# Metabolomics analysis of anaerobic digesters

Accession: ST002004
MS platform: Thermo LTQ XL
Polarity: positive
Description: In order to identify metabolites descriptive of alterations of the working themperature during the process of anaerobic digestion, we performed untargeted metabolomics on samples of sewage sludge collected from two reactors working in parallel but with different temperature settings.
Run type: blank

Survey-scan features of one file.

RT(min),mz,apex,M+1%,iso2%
4.27,310.092,5.1e3,-,-
4.30,288.110,1.0e5,-,-
4.30,325.073,2.4e4,-,-
4.30,547.402,6.4e3,-,-
4.30,269.101,5.9e3,-,-
4.32,274.274,5.2e4,-,-
4.32,111.066,5.0e4,-,-
4.32,473.931,8.3e3,-,-
4.34,88.075,2.5e5,-,-
4.34,112.895,5.4e4,-,-
4.34,194.855,9.3e3,-,-
4.34,309.098,7.7e3,-,-
4.34,350.326,7.2e3,-,-
4.34,286.254,5.8e3,-,-
4.35,610.178,7.7e3,-,-
4.37,287.117,1.7e5,8,5
4.37,105.042,1.8e4,-,-
4.37,452.394,8.6e3,-,-
4.37,170.128,6.3e3,-,-
4.37,479.276,5.4e3,-,-
4.38,168.123,7.3e3,-,-
4.38,172.133,6.4e3,-,-
4.40,286.122,1.9e4,-,-
4.40,139.914,1.4e4,-,-
4.40,408.368,5.4e3,-,-
4.41,286.127,7.1e3,-,-
4.41,199.188,5.3e3,-,-
4.43,268.097,2.1e4,-,-
4.43,288.117,1.8e4,-,-
4.43,364.091,1.3e4,-,-
4.43,199.180,8.5e3,-,-
4.43,512.415,6.7e3,-,-
4.43,567.328,5.7e3,-,-
4.43,471.934,5.4e3,-,-
4.44,325.072,2.7e4,-,-
4.46,89.079,9.6e3,-,-
4.46,172.152,6.8e3,-,-
4.47,80.948,9.0e3,-,-
4.47,124.087,7.6e3,-,-
4.47,194.637,5.4e3,-,-
4.49,79.992,5.6e3,-,-
4.49,122.096,5.3e3,-,-
4.49,193.143,5.1e3,-,-
4.50,325.072,2.7e4,-,-
4.50,166.097,6.2e3,-,-
4.50,158.012,5.3e3,-,-
4.52,56.049,6.2e3,-,-
4.53,275.277,1.1e4,-,-
4.53,270.094,5.0e3,-,-
4.55,326.067,2.1e4,-,-
4.55,105.042,1.8e4,-,-
4.55,81.520,1.6e4,-,-
4.55,102.033,9.8e3,-,-
4.55,523.301,6.0e3,-,-
4.56,88.075,2.4e5,-,-
4.56,104.992,4.8e4,-,-
4.58,60.044,3.2e5,-,-
4.58,101.071,2.1e5,-,-
4.60,83.060,2.7e4,-,-
4.60,194.854,5.2e3,-,-
4.60,172.133,5.0e3,-,-
4.61,286.105,2.0e4,-,-
4.61,210.079,1.1e4,-,-
4.61,419.277,7.3e3,-,-
4.61,80.948,5.7e3,-,-
4.63,286.120,2.4e4,-,-
4.63,114.893,7.4e3,-,-
4.63,168.960,5.5e3,-,-
4.64,88.075,2.3e5,-,-
4.64,67.029,4.9e3,-,-
4.66,270.094,7.8e3,-,-
4.66,567.327,5.4e3,-,-
4.67,65.019,1.2e4,-,-
4.67,468.389,7.1e3,-,-
4.67,82.052,6.3e3,-,-
4.69,354.285,6.0e3,-,-
4.69,227.127,4.7e3,-,-
4.69,396.173,4.5e3,-,-
4.70,289.112,8.2e3,-,-
4.70,286.132,4.9e3,-,-
4.72,61.047,5.9e3,-,-
4.73,609.175,2.0e4,32,-
4.73,571.219,1.5e4,-,-
4.73,286.097,7.5e3,-,-
4.73,593.201,7.2e3,-,-
4.73,309.098,6.9e3,-,-
4.73,286.129,6.6e3,-,-
4.73,350.326,6.3e3,-,-
4.73,269.101,5.9e3,-,-
4.73,570.456,5.7e3,-,-
4.75,165.113,2.9e4,-,-
4.75,286.128,9.5e3,-,-
4.75,269.098,7.0e3,-,-
4.75,170.128,6.2e3,-,-
4.76,372.347,9.3e3,-,-
4.76,391.224,8.6e3,-,-
4.76,79.029,7.4e3,-,-
4.76,371.299,5.8e3,-,-
4.78,193.143,6.2e3,-,-
4.79,88.075,2.3e5,-,-
4.79,286.107,2.1e4,-,-
4.81,124.087,7.5e3,-,-
4.82,153.063,6.8e3,-,-
4.82,496.420,6.3e3,-,-
4.82,377.326,4.6e3,-,-
4.84,81.520,1.1e4,-,-
4.84,81.044,8.6e3,-,-
4.84,260.222,7.6e3,-,-
4.84,168.960,5.7e3,-,-
4.86,286.099,9.2e3,-,-
4.86,172.152,6.8e3,-,-
4.86,397.294,5.7e3,-,-
4.87,466.623,7.1e3,-,-
4.89,88.075,2.3e5,-,-
4.90,60.044,2.9e5,-,-
4.90,112.895,8.7e4,-,-
4.90,104.992,4.1e4,-,-
4.90,165.109,1.9e4,-,-
4.92,406.202,4.4e4,35,-
4.92,131.081,8.6e3,-,-
4.92,69.044,5.3e3,-,-
4.93,124.086,1.2e4,-,-
4.95,326.378,1.3e4,-,-
4.95,288.117,1.3e4,-,-
4.95,95.060,7.5e3,-,-
4.95,198.922,6.4e3,-,-
4.96,117.114,9.1e3,-,-
4.96,164.106,8.4e3,-,-
4.96,310.092,7.4e3,-,-
4.98,325.073,3.2e4,-,-
4.98,326.068,2.4e4,-,-
4.98,394.352,7.7e3,-,-
4.98,95.024,7.6e3,-,-
4.99,60.044,3.3e5,-,-
4.99,473.931,7.7e3,-,-
4.99,123.940,6.9e3,-,-
4.99,122.096,5.2e3,-,-
5.01,101.071,2.5e5,-,-
5.01,326.067,2.0e4,-,-
5.01,570.456,5.0e3,-,-
5.01,262.201,4.7e3,-,-
5.02,396.173,7.4e3,-,-
5.02,371.298,6.3e3,-,-
5.02,60.057,5.3e3,-,-
5.04,459.349,1.0e4,-,-
5.04,82.052,5.0e3,-,-
5.05,286.107,2.1e4,-,-
5.05,286.122,1.9e4,-,-
5.05,59.061,1.5e4,-,-
5.05,59.061,1.5e4,-,-
5.07,88.075,2.1e5,-,-
5.07,267.172,7.7e3,-,-
5.07,523.302,5.3e3,-,-
5.07,158.153,5.0e3,-,-
5.09,105.042,2.6e4,-,-
5.09,399.999,2.4e4,-,-
5.09,66.149,7.2e3,-,-
5.09,455.961,6.4e3,-,-
5.09,411.322,4.8e3,-,-
5.10,268.103,1.8e4,-,-
5.10,452.394,5.4e3,-,-
5.10,324.062,5.3e3,-,-
5.10,372.347,4.5e3,-,-
5.12,60.044,3.0e5,-,-
5.12,326.067,2.3e4,-,-
5.12,117.113,1.3e4,-,-
5.12,286.128,8.3e3,-,-
5.12,67.029,4.7e3,-,-
5.15,479.276,6.5e3,-,-
5.15,172.152,5.8e3,-,-
5.16,80.947,7.9e3,-,-
5.16,131.081,7.3e3,-,-
5.16,193.143,5.6e3,-,-
5.16,610.177,5.0e3,-,-
5.18,408.368,5.8e3,-,-
5.21,181.028,3.0e4,-,-
5.21,166.097,4.8e3,-,-
5.24,101.071,2.9e5,-,-
5.24,309.097,1.1e4,-,-
5.24,228.196,7.3e3,-,-
5.24,89.079,5.4e3,-,-
5.25,324.075,6.0e3,-,-
5.25,415.325,5.9e3,-,-
5.25,270.094,5.3e3,-,-
5.25,457.957,4.8e3,-,-
5.27,82.052,7.2e3,-,-
5.27,523.302,5.6e3,-,-
5.28,358.368,1.7e4,-,-
5.28,304.299,7.6e3,-,-
5.28,471.934,6.9e3,-,-
5.30,104.992,6.8e4,-,-
5.30,288.253,6.9e3,-,-
5.30,547.402,6.0e3,-,-
5.31,101.071,3.4e5,-,-
5.31,81.520,1.2e4,-,-
5.31,117.113,9.7e3,-,-
5.31,146.093,6.6e3,-,-
5.31,567.329,6.3e3,-,-
5.31,225.134,6.1e3,-,-
5.31,95.024,5.7e3,-,-
